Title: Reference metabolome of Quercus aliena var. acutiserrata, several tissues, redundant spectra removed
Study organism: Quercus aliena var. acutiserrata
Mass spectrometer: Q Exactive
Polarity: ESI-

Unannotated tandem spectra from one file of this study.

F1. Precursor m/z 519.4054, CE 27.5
mz:59.014 ab:100
mz:61.988 ab:7

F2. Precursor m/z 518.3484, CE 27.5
mz:59.014 ab:4
mz:61.988 ab:100
mz:455.350 ab:1

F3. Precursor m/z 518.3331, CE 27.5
mz:61.988 ab:100
mz:131.035 ab:1
mz:341.306 ab:7

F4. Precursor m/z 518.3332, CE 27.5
mz:61.988 ab:100

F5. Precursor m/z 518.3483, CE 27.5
mz:59.014 ab:6
mz:61.988 ab:100
mz:455.353 ab:41
mz:456.356 ab:8

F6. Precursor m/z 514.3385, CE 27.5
mz:61.988 ab:100

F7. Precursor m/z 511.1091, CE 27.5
mz:59.014 ab:5
mz:71.014 ab:7
mz:89.025 ab:2
mz:95.014 ab:2
mz:101.025 ab:4
mz:107.014 ab:10
mz:111.009 ab:2
mz:113.025 ab:3
mz:123.009 ab:14
mz:124.017 ab:4
mz:125.025 ab:73
mz:135.046 ab:2
mz:137.025 ab:2
mz:138.033 ab:3
mz:139.004 ab:4
mz:139.040 ab:2
mz:140.012 ab:2
mz:141.020 ab:2
mz:151.004 ab:9
mz:153.020 ab:2
mz:166.999 ab:7
mz:167.036 ab:2
mz:168.007 ab:7
mz:169.014 ab:100
mz:170.017 ab:3
mz:179.036 ab:2
mz:182.022 ab:18
mz:183.030 ab:7
mz:197.046 ab:13
mz:211.025 ab:3
mz:241.035 ab:3
mz:313.056 ab:44
mz:314.059 ab:3
mz:327.073 ab:3
mz:467.120 ab:12
mz:511.107 ab:92

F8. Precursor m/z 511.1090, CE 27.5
mz:59.014 ab:17
mz:61.988 ab:8
mz:70.090 ab:5
mz:71.014 ab:14
mz:89.025 ab:7
mz:101.025 ab:7
mz:107.014 ab:9
mz:109.030 ab:7
mz:113.025 ab:6
mz:123.009 ab:14
mz:125.025 ab:54
mz:135.045 ab:73
mz:137.025 ab:19
mz:139.004 ab:5
mz:139.040 ab:12
mz:149.025 ab:15
mz:151.004 ab:10
mz:151.041 ab:5
mz:153.019 ab:5
mz:161.025 ab:8
mz:167.035 ab:41
mz:168.007 ab:7
mz:169.015 ab:80
mz:179.035 ab:15
mz:182.022 ab:5
mz:197.046 ab:31
mz:211.024 ab:5
mz:271.046 ab:7
mz:313.057 ab:42
mz:313.108 ab:6
mz:359.099 ab:17
mz:449.109 ab:6
mz:451.089 ab:7
mz:475.143 ab:8
mz:493.099 ab:19
mz:511.103 ab:100

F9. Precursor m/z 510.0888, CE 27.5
mz:59.014 ab:7
mz:61.988 ab:73
mz:113.025 ab:1
mz:120.997 ab:1
mz:121.030 ab:1
mz:125.025 ab:2
mz:151.004 ab:2
mz:169.014 ab:1
mz:227.035 ab:33
mz:228.039 ab:1
mz:229.050 ab:1
mz:255.030 ab:45
mz:256.036 ab:6
mz:284.033 ab:55
mz:285.040 ab:18
mz:327.052 ab:1
mz:447.093 ab:100
mz:448.096 ab:10

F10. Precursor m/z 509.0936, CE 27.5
mz:59.014 ab:9
mz:61.988 ab:22
mz:71.014 ab:10
mz:85.029 ab:3
mz:89.025 ab:4
mz:97.029 ab:3
mz:101.025 ab:5
mz:107.014 ab:11
mz:108.022 ab:16
mz:109.030 ab:4
mz:111.009 ab:4
mz:113.025 ab:4
mz:123.009 ab:15
mz:123.045 ab:22
mz:125.025 ab:73
mz:136.017 ab:28
mz:137.025 ab:7
mz:139.004 ab:4
mz:140.012 ab:5
mz:151.004 ab:10
mz:151.040 ab:22
mz:161.025 ab:4
mz:168.006 ab:4
mz:169.014 ab:100
mz:170.019 ab:4
mz:205.014 ab:5
mz:211.024 ab:5
mz:221.046 ab:4
mz:275.021 ab:3
mz:300.999 ab:7
mz:311.077 ab:4
mz:313.056 ab:54
mz:314.059 ab:5
mz:465.104 ab:31
mz:473.131 ab:4
mz:509.087 ab:75

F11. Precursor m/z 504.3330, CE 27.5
mz:61.988 ab:100
mz:96.960 ab:1

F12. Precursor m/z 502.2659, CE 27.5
mz:59.014 ab:1
mz:61.988 ab:100
mz:87.045 ab:11

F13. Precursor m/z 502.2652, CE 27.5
mz:61.988 ab:100

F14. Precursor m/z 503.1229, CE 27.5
mz:59.014 ab:4
mz:61.988 ab:3
mz:71.014 ab:3
mz:73.030 ab:2
mz:75.009 ab:1
mz:89.024 ab:2
mz:99.926 ab:8
mz:101.025 ab:2
mz:116.929 ab:100
mz:117.020 ab:4
mz:117.929 ab:5
mz:125.025 ab:2
mz:145.030 ab:1
mz:169.014 ab:2

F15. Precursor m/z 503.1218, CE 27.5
mz:59.014 ab:3
mz:61.988 ab:2
mz:69.940 ab:1
mz:71.014 ab:1
mz:73.029 ab:2
mz:89.024 ab:1
mz:99.926 ab:8
mz:101.025 ab:1
mz:116.929 ab:100
mz:117.020 ab:6
mz:117.929 ab:5
mz:125.024 ab:2
mz:169.015 ab:2
mz:175.040 ab:1
mz:236.987 ab:1
mz:253.017 ab:1

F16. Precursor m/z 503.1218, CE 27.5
mz:59.014 ab:3
mz:61.988 ab:2
mz:69.940 ab:1
mz:71.014 ab:1
mz:73.029 ab:2
mz:89.024 ab:1
mz:99.926 ab:8
mz:101.025 ab:1
mz:116.929 ab:100
mz:117.020 ab:6
mz:117.929 ab:5
mz:125.024 ab:2
mz:169.015 ab:2
mz:175.040 ab:1
mz:236.987 ab:1
mz:253.017 ab:1

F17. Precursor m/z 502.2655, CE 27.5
mz:61.988 ab:100
mz:441.340 ab:1

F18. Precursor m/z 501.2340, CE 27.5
mz:57.034 ab:9
mz:59.014 ab:100
mz:61.988 ab:15
mz:71.014 ab:32
mz:73.030 ab:12
mz:83.014 ab:6
mz:83.050 ab:4
mz:85.030 ab:15
mz:87.009 ab:7
mz:89.025 ab:12
mz:99.009 ab:6
mz:101.025 ab:26
mz:107.051 ab:4
mz:113.025 ab:16
mz:124.017 ab:4
mz:125.025 ab:8
mz:131.035 ab:4
mz:161.046 ab:12
mz:161.097 ab:14
mz:161.134 ab:9
mz:163.113 ab:4
mz:168.007 ab:6
mz:169.014 ab:5
mz:176.012 ab:4
mz:179.108 ab:3
mz:187.113 ab:21
mz:189.092 ab:11
mz:205.123 ab:15
mz:207.103 ab:11
mz:223.135 ab:4
mz:249.112 ab:5
mz:251.113 ab:23
mz:267.125 ab:5
mz:267.160 ab:4
mz:293.123 ab:6
mz:501.238 ab:82

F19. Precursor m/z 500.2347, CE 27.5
mz:61.988 ab:100

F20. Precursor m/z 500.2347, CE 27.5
mz:61.988 ab:100
mz:69.526 ab:2

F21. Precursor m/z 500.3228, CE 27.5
mz:61.988 ab:100

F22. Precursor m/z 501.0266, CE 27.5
mz:59.014 ab:81
mz:61.988 ab:1
mz:72.993 ab:1
mz:132.982 ab:2
mz:157.036 ab:2
mz:159.015 ab:3
mz:174.993 ab:25
mz:201.026 ab:38
mz:202.027 ab:3
mz:215.042 ab:1
mz:217.003 ab:100
mz:218.006 ab:3
mz:343.037 ab:3
mz:359.015 ab:73
mz:360.017 ab:7

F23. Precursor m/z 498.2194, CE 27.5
mz:61.988 ab:100

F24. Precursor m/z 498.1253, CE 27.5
mz:59.014 ab:1
mz:61.988 ab:100
mz:123.045 ab:2
mz:125.024 ab:2
mz:150.069 ab:12
mz:157.087 ab:6
mz:163.077 ab:2
mz:164.084 ab:4
mz:167.035 ab:5
mz:179.108 ab:11
mz:273.077 ab:9
mz:319.192 ab:2
mz:322.179 ab:1
mz:336.194 ab:3
mz:337.202 ab:12
mz:435.131 ab:2
mz:454.200 ab:1

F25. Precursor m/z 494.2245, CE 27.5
mz:59.014 ab:2
mz:61.988 ab:100
mz:71.014 ab:1

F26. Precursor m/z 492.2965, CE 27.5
mz:59.014 ab:1
mz:61.988 ab:100

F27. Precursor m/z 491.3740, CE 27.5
mz:57.034 ab:1
mz:59.014 ab:5
mz:60.017 ab:1
mz:61.988 ab:5
mz:71.014 ab:1
mz:71.050 ab:1
mz:83.051 ab:1
mz:85.066 ab:4
mz:87.045 ab:3
mz:97.066 ab:1
mz:99.081 ab:1
mz:109.066 ab:2
mz:111.082 ab:1
mz:127.077 ab:1
mz:139.113 ab:1
mz:155.144 ab:1
mz:255.160 ab:1
mz:291.233 ab:1
mz:299.991 ab:1
mz:315.051 ab:1
mz:387.327 ab:3
mz:403.322 ab:1
mz:429.376 ab:1
mz:431.317 ab:1
mz:445.304 ab:1
mz:445.369 ab:7
mz:446.374 ab:1
mz:447.324 ab:1
mz:447.386 ab:8
mz:448.387 ab:1
mz:473.302 ab:1
mz:473.365 ab:7
mz:474.369 ab:1
mz:491.378 ab:100

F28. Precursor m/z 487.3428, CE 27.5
mz:59.014 ab:1
mz:421.311 ab:3
mz:487.343 ab:100

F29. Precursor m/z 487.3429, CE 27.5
mz:469.331 ab:1
mz:487.342 ab:100

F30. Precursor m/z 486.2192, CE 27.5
mz:61.988 ab:100

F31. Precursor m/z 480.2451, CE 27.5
mz:59.014 ab:1
mz:61.988 ab:100
mz:71.014 ab:1

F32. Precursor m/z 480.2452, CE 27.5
mz:61.988 ab:100
mz:69.638 ab:1

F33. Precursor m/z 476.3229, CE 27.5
mz:61.988 ab:100

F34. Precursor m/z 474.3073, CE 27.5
mz:61.988 ab:100

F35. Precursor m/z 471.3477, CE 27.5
mz:69.560 ab:2
mz:471.348 ab:100

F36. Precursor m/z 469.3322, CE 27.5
mz:61.988 ab:1
mz:469.332 ab:100

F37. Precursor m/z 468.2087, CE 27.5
mz:59.014 ab:1
mz:61.988 ab:100
mz:71.014 ab:2
mz:108.022 ab:2
mz:123.009 ab:1
mz:125.025 ab:3
mz:152.012 ab:3
mz:153.016 ab:2
mz:165.020 ab:1
mz:169.014 ab:4
mz:170.018 ab:2
mz:195.067 ab:1
mz:316.075 ab:1
mz:424.097 ab:2
mz:433.133 ab:1

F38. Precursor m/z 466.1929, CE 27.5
mz:59.014 ab:1
mz:61.988 ab:100
mz:169.015 ab:1

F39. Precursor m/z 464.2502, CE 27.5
mz:59.014 ab:2
mz:61.988 ab:100
mz:125.024 ab:1

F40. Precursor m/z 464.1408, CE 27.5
mz:59.014 ab:4
mz:61.988 ab:100
mz:71.014 ab:2
mz:89.025 ab:1
mz:101.025 ab:1
mz:107.051 ab:1
mz:123.009 ab:2
mz:125.025 ab:5
mz:139.040 ab:1
mz:151.004 ab:1
mz:161.048 ab:1
mz:169.014 ab:7
mz:283.109 ab:1
mz:284.112 ab:2
mz:299.991 ab:10
mz:300.995 ab:26
mz:302.002 ab:14
mz:303.005 ab:1
mz:313.056 ab:2
mz:405.213 ab:1
mz:421.114 ab:3
